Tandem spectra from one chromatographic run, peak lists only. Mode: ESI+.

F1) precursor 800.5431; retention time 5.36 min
main peaks [> 15 %] at m/z 776.528.
other peaks [≤ 15 %] at m/z 184.073 / 575.501 / 593.450 / 617.452 / 717.445 / 741.443 / 756.546 / 760.515 / 760.583.

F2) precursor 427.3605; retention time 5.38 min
main peaks [> 15 %] at m/z 349.345 / 366.372.
other peaks [≤ 15 %] at m/z 165.091 / 331.334.

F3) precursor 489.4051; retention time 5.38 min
main peaks [> 15 %] at m/z 59.063 / 366.371 / 489.403.
other peaks [≤ 15 %] at m/z 165.090 / 167.069 / 331.338 / 349.346 / 410.398 / 427.356 / 428.366 / 431.350.

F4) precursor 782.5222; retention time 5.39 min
main peaks [> 15 %] at m/z 184.072 / 489.403.
other peaks [≤ 15 %] at m/z 366.372 / 431.352 / 599.503 / 641.510.

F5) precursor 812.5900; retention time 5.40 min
main peaks [> 15 %] at m/z 616.174 / 625.517 / 627.525 / 754.539 / 810.203 / 810.526 / 812.591.
other peaks [≤ 15 %] at m/z 184.072 / 339.290 / 429.375 / 557.164 / 617.175 / 618.180 / 626.520 / 669.490 / 671.487 / 782.569.

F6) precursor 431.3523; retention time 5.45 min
main peaks [> 15 %] at m/z 163.112 / 164.115 / 165.090 / 166.094 / 167.070 / 167.096 / 195.035 / 237.082 / 403.347.
other peaks [≤ 15 %] at m/z 150.099 / 151.074 / 177.090 / 178.094 / 179.100 / 191.106 / 192.109 / 193.113 / 205.121 / 206.126 / 207.128 / 220.141 / 413.368.

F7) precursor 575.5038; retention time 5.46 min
main peaks [> 15 %] at m/z 431.378 / 433.368 / 575.499.
other peaks [≤ 15 %] at m/z 165.089 / 166.091 / 167.070 / 167.107 / 195.038 / 237.084 / 239.003 / 403.346 / 433.328.

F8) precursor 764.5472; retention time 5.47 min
main peaks [> 15 %] at m/z 184.073 / 575.501 / 689.555 / 742.534.
other peaks [≤ 15 %] at m/z 431.378 / 623.506 / 706.526.

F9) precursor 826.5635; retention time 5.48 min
main peaks [> 15 %] at m/z 184.073 / 643.468 / 767.461 / 804.551.
other peaks [≤ 15 %] at m/z 808.579.

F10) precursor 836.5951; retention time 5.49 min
main peaks [> 15 %] at m/z 643.469 / 651.531 / 767.459 / 778.535 / 804.548 / 826.533.
other peaks [≤ 15 %] at m/z 184.072 / 808.577.

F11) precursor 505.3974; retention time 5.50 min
main peaks [> 15 %] at m/z 59.063 / 505.396.
other peaks [≤ 15 %] at m/z 165.085 / 167.067 / 195.036 / 450.292.

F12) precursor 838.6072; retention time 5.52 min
main peaks [> 15 %] at m/z 184.073 / 780.552 / 802.534 / 838.602.
other peaks [≤ 15 %] at m/z 619.468 / 653.545 / 743.461.

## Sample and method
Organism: Rattus norvegicus
Preparation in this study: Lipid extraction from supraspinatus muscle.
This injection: material: supraspinatus muscle; setting: right shoulder; health: rotator cuff tear; time: 10 days after surgery
Project: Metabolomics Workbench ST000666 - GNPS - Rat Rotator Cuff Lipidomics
